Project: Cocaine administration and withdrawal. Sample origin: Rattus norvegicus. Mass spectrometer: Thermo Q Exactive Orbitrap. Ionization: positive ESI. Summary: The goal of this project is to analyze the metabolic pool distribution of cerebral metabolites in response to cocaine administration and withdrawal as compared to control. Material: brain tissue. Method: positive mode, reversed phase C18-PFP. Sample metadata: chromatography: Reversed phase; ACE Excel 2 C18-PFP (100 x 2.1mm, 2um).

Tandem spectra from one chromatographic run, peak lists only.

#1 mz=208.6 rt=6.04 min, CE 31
> 25 %: 177.0,179.0,191.1. ≤ 25 %: 139.2,163.2,165.1,167.1,176.0,190.2,194.9.

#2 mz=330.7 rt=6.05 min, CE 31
> 25 %: 297.8,298.7. ≤ 25 %: 315.9,316.6.

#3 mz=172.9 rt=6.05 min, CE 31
> 25 %: 141.0.

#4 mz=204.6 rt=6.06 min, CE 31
> 25 %: 160.9,179.0,187.1. ≤ 25 %: 149.2,158.1,170.0,172.0,173.0,177.1,186.1.

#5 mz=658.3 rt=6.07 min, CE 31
> 25 %: 337.3,623.5,641.5. ≤ 25 %: 287.2,339.3,359.3,361.3,622.9,639.5,640.9.

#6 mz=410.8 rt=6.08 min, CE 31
> 25 %: 153.0,154.0,349.2,350.0,351.0,365.1,378.1,379.0,392.6,393.3.

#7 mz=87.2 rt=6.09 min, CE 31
> 25 %: 55.1,69.1. ≤ 25 %: 57.1.

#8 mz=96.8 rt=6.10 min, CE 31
> 25 %: 55.2,69.1,79.1,97.2. ≤ 25 %: 67.0.

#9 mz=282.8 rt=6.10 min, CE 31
> 25 %: 237.0,250.0,251.0,265.0. ≤ 25 %: 153.1,177.1,223.1,236.2,239.0,264.0.

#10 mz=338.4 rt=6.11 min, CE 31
> 25 %: 303.3,321.3. ≤ 25 %: 149.2,163.1,198.2,226.3,240.2,254.3,268.2,282.3.

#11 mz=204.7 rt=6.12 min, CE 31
> 25 %: 161.0,187.1. ≤ 25 %: 159.0,160.0,169.3,170.2,172.0,177.1,178.9,186.1.

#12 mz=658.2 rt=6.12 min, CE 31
> 25 %: 339.3,373.2,623.5,641.4. ≤ 25 %: 285.3,337.3,359.3,374.1,625.0,639.1.

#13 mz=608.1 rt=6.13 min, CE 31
> 25 %: 573.4,589.1,590.3,591.2. ≤ 25 %: 311.2,323.3,337.3,558.4,559.4,575.5.

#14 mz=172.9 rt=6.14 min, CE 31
> 25 %: 141.1.

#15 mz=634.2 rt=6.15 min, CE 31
> 25 %: 349.4,573.3,574.3,587.2,601.4,602.9,615.4,616.5,617.4. ≤ 25 %: 583.3.

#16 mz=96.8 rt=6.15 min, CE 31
> 25 %: 55.3,69.4,79.3.

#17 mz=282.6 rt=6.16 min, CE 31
> 25 %: 153.2,237.0,239.1,249.9,251.0,264.3,265.1. ≤ 25 %: 177.0,223.1,253.0.

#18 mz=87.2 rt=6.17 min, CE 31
> 25 %: 55.1,69.1. ≤ 25 %: 57.2.

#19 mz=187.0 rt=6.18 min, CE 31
> 25 %: 155.1,169.2,170.1. ≤ 25 %: 127.1,141.0,142.0,143.0,154.2,159.2,168.1.

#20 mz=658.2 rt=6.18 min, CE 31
> 25 %: 285.4,339.3,641.5. ≤ 25 %: 267.3,359.3,608.0,623.4,625.3,639.9,640.8.

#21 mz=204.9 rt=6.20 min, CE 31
> 25 %: 161.0,179.0. ≤ 25 %: 158.3,160.0,170.1,172.0,173.1,177.0,186.1,187.1.

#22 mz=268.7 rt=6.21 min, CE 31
> 25 %: 223.0,223.9,224.9,226.1,236.0,237.0,239.0,241.1,250.1,251.1.

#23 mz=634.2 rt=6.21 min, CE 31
> 25 %: 587.3,591.3,600.7,601.6,602.6,614.7,615.6,616.6,617.6,618.6.

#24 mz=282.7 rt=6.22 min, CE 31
> 25 %: 223.1,237.0,239.0,250.0,251.0,253.9,264.3,265.1. ≤ 25 %: 247.2,253.0.

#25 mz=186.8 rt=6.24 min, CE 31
> 25 %: 155.1,169.1. ≤ 25 %: 111.1,143.1,146.1,154.0,159.1,168.0,170.1,187.1.

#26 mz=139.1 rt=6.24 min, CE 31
> 25 %: 107.1,121.1. ≤ 25 %: 125.0,139.1.

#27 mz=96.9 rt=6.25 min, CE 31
> 25 %: 55.1,69.2,79.1,97.0. ≤ 25 %: 67.6.

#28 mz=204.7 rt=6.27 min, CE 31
> 25 %: 161.0,171.9,186.1,187.1. ≤ 25 %: 158.1,160.1,170.1,173.0,177.0,179.1.

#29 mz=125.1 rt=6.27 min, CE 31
> 25 %: 107.1. ≤ 25 %: 93.1,125.0.

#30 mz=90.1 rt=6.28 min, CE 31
> 25 %: 61.3,62.1,72.1. ≤ 25 %: 73.2.

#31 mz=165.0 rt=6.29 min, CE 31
> 25 %: 132.0,133.0,134.0. ≤ 25 %: 118.0,135.0,149.9.

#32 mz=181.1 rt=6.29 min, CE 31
> 25 %: 133.1,134.2,149.0. ≤ 25 %: 132.3,135.1,147.9,152.2,162.0,163.1.

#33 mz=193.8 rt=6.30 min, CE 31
> 25 %: 147.0,149.0,160.9,162.1,163.0,165.0,175.1,176.1. ≤ 25 %: 121.1,177.3.

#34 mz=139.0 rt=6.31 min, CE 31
> 25 %: 107.1,121.1. ≤ 25 %: 125.1,139.1.

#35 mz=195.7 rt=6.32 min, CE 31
> 25 %: 164.0.

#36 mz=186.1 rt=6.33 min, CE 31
> 25 %: 110.1,153.9. ≤ 25 %: 139.1,143.1,157.1,167.1,168.1,169.0,170.1,171.9.

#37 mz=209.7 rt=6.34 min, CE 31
> 25 %: 139.0,167.1,176.9,177.9. ≤ 25 %: 163.1,179.2,179.9,182.0,191.0,192.1.

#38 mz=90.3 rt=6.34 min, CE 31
> 25 %: 62.0,72.1. ≤ 25 %: 58.1,59.2,60.1,61.3,63.2,73.1,90.2.

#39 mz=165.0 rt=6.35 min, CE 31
> 25 %: 132.0,133.0,134.0. ≤ 25 %: 118.0,135.0,149.9,150.9.

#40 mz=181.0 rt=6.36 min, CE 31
> 25 %: 133.2,134.1,149.0. ≤ 25 %: 105.1,135.1,147.9,152.1,162.1,163.1.

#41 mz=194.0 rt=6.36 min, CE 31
> 25 %: 162.0. ≤ 25 %: 135.1,147.0,148.3,149.1,161.2,165.1,166.2,175.0,176.1.

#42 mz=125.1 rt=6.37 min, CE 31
> 25 %: 107.0. ≤ 25 %: 93.1,125.0.

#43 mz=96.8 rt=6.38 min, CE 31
> 25 %: 69.0,79.1. ≤ 25 %: 55.1,60.1,63.7,67.2,97.1.

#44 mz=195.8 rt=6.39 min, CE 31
> 25 %: 164.1.

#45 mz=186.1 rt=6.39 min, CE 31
> 25 %: 110.1,143.1,153.9,167.1,168.1,169.0,170.0. ≤ 25 %: 139.2,141.0,157.1.

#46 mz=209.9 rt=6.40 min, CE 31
> 25 %: 177.9. ≤ 25 %: 139.1,163.0,164.0,167.0,179.9,182.0,191.1,192.1,195.6.

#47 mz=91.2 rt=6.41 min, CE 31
> 25 %: 59.1,62.1,63.1,73.2. ≤ 25 %: 61.0,72.3.

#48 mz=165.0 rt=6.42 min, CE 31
> 25 %: 133.0. ≤ 25 %: 118.0,132.0,134.0.

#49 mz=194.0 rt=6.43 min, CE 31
> 25 %: 149.0,162.0. ≤ 25 %: 147.0,148.2,150.0,161.1,164.9,175.1,176.2,180.0.

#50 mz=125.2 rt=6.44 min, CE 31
> 25 %: 107.0. ≤ 25 %: 93.1,97.1,125.1.

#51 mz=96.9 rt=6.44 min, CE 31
> 25 %: 55.1,69.1,79.1. ≤ 25 %: 67.1,70.1,97.0.

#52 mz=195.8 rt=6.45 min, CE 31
> 25 %: 164.1.

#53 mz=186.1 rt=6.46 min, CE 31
> 25 %: 110.2,154.1,157.1,167.1,168.1,169.1,170.0. ≤ 25 %: 139.2,141.1,143.0.

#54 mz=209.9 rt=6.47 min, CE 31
> 25 %: 177.9. ≤ 25 %: 139.1,163.0,164.1,167.2,180.0,182.0,191.0.

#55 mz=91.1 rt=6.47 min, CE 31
> 25 %: 72.4,73.1. ≤ 25 %: 59.0,60.1,61.2,62.8,79.0.

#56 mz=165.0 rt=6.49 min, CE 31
> 25 %: 133.0. ≤ 25 %: 118.1,132.0,134.0.

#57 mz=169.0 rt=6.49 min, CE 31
> 25 %: 137.0,141.1,151.1. ≤ 25 %: 107.2,109.2,123.2,136.2,140.2,150.2,152.0.

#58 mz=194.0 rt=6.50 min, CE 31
> 25 %: 149.0,161.9. ≤ 25 %: 147.0,148.0,150.0,161.1,165.0,175.1,176.1,180.0.

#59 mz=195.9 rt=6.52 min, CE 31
> 25 %: 164.0.

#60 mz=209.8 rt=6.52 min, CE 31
> 25 %: 177.9. ≤ 25 %: 139.1,163.0,164.1,167.1,195.6.
